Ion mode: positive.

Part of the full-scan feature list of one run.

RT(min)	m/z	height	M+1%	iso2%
8.58	102.015	1.2e1	-	-
8.59	241.890	1.7e1	-	-
8.62	169.974	1.7e1	-	-
8.63	140.997	1.3e1	-	-
8.65	139.991	2.8e1	-	-
8.66	186.959	5.1e1	-	-
8.67	169.979	2.3e1	-	-
8.67	113.059	1.2e1	-	-
8.68	241.881	1.9e1	-	-
8.68	111.520	1.6e1	-	-
8.68	112.517	1.1e1	-	-
8.68	265.106	3.1e1	-	-
8.68	158.003	2.8e1	-	-
8.68	159.966	1.8e1	-	-
8.69	476.275	1.6e1	-	-
8.69	143.959	1.4e1	-	-
8.70	102.013	1.4e1	-	-
8.71	141.963	5.1e1	-	-
8.71	110.018	2.7e1	-	-
8.71	171.988	1.8e1	-	-
8.71	117.962	1.3e1	-	-
8.73	111.982	3.1e1	-	-
8.73	141.001	1.2e1	-	-
8.78	141.959	4.9e1	-	-
8.79	143.965	1.6e1	-	-
8.79	156.985	1.5e1	-	-
8.82	100.508	2.1e1	-	-
8.83	154.990	1.5e1	-	-
8.84	102.014	1.3e1	-	-
8.84	113.015	1.1e1	-	-
8.84	186.957	5.4e1	-	-
8.84	156.963	1.5e1	-	-
8.87	128.954	5.3e1	-	-
8.88	115.965	2.7e1	-	-
8.89	476.278	3.6e1	-	-
8.89	171.992	1.5e1	-	-
8.90	275.200	5.8e1	-	-
8.90	145.929	1.2e1	-	-
8.91	159.966	1.8e1	-	-
8.92	334.234	2.5e1	-	-
8.92	293.209	1.3e1	-	-
8.93	128.950	5.4e1	-	-
8.95	186.959	5.6e1	-	-
8.95	536.323	3.4e1	-	-
8.95	258.888	1.5e1	-	-
8.96	169.978	1.7e1	-	-
8.96	130.008	1.4e1	-	-
8.97	141.958	3.7e1	-	-
8.99	112.961	2.0e1	-	-
9.00	111.518	2.0e1	-	-
9.01	113.017	1.3e1	-	-
9.01	128.953	5.5e1	-	-
9.01	297.247	1.7e1	-	-
9.01	112.520	1.3e1	-	-
9.02	156.965	1.2e1	-	-
9.05	110.018	2.9e1	-	-
9.05	139.990	2.3e1	-	-
9.08	102.016	1.2e1	-	-
9.09	811.311	2.1e1	-	-
9.10	281.105	5.8e1	-	-
9.11	797.322	2.0e1	-	-
9.11	415.135	1.2e1	-	-
9.12	488.264	4.5e1	-	-
9.12	106.074	2.2e1	-	-
9.12	826.254	6.3e1	-	-
9.12	369.166	6.2e1	-	-
9.12	355.105	1.8e1	-	-
9.12	295.085	1.6e1	-	-
9.12	102.094	1.2e1	-	-
9.13	796.327	4.4e1	-	-
9.13	321.043	2.5e1	-	-
9.13	129.052	2.0e1	-	-
9.13	119.048	1.9e1	-	-
9.14	489.107	3.6e1	-	-
9.14	366.033	3.3e1	-	-
9.14	370.177	1.3e1	-	-
9.14	388.483	1.1e1	-	-
9.15	490.229	2.6e1	-	-
9.15	829.264	2.4e1	-	-
9.15	323.041	2.3e1	-	-
9.16	147.066	4.3e1	-	-
9.16	111.982	2.4e1	-	-
9.16	127.039	1.5e1	-	-
9.17	440.093	2.5e1	-	-
9.17	171.991	1.6e1	-	-
9.19	115.965	2.3e1	-	-
9.20	288.286	6.4e1	-	-
9.20	186.959	4.7e1	-	-
9.22	169.978	2.3e1	-	-
9.22	391.278	1.4e1	-	-
9.23	141.963	4.5e1	-	-
9.25	143.968	2.1e1	-	-
9.26	100.508	2.7e1	-	-
9.28	169.973	2.1e1	-	-
9.28	165.987	1.4e1	-	-
9.28	186.957	5.0e1	-	-
9.28	115.966	2.2e1	-	-
9.28	105.067	1.5e1	-	-
9.30	258.895	1.4e1	-	-
9.31	156.961	1.1e1	-	-
